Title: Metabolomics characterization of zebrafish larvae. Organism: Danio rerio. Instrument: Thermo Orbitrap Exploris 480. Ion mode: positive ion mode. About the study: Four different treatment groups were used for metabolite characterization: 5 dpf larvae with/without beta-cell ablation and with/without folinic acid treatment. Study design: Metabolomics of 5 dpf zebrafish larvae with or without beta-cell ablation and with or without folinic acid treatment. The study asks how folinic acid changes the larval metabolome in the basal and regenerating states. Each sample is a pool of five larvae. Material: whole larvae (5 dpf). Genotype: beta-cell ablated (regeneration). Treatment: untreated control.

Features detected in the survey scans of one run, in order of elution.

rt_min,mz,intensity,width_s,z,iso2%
6.33,251.106,1.7e5,4,-,-
6.33,296.158,1.6e5,4,-,-
6.33,199.144,1.2e5,4,-,-
6.33,323.181,9.4e4,4,-,-
6.33,230.059,9.3e4,5,-,-
6.33,205.041,8.4e4,4,-,-
6.33,442.256,7.7e4,7,-,-
6.34,314.208,3.1e5,5,-,-
6.34,315.127,2.6e5,4,-,-
6.35,363.166,5.7e5,4,1,-
6.35,174.185,4.8e5,3,-,-
6.35,389.149,4.7e5,5,1,-
6.35,546.488,2.0e5,9,1,-
6.35,245.177,1.2e5,10,-,-
6.35,411.131,1.1e5,5,-,-
6.35,385.245,1.1e5,5,-,-
6.35,412.210,1.1e5,9,-,-
6.35,290.171,1.0e5,19,-,-
6.35,361.151,9.4e4,4,1,-
6.36,112.051,4.7e5,12,-,-
6.36,403.198,3.5e5,4,1,-
6.36,280.129,2.5e5,4,-,-
6.36,270.120,1.8e5,8,-,-
6.36,274.238,1.6e5,18,-,-
6.36,305.113,1.5e5,5,-,-
6.36,156.636,1.5e5,5,-,-
6.36,283.129,1.4e5,5,-,-
6.36,252.109,1.4e5,19,-,-
6.36,410.129,1.2e5,18,-,-
6.36,429.100,1.1e5,12,-,-
6.36,304.212,1.0e5,7,-,-
6.36,312.265,8.1e4,5,-,-
6.38,245.092,3.2e5,5,1,-
6.38,276.070,3.0e5,9,-,-
6.38,285.156,1.6e5,9,-,-
6.38,159.092,1.1e5,5,-,-
6.38,211.181,9.9e4,3,-,-
6.39,258.124,5.4e5,4,1,-
6.39,229.111,4.7e5,3,-,-
6.40,345.192,2.0e5,3,-,-
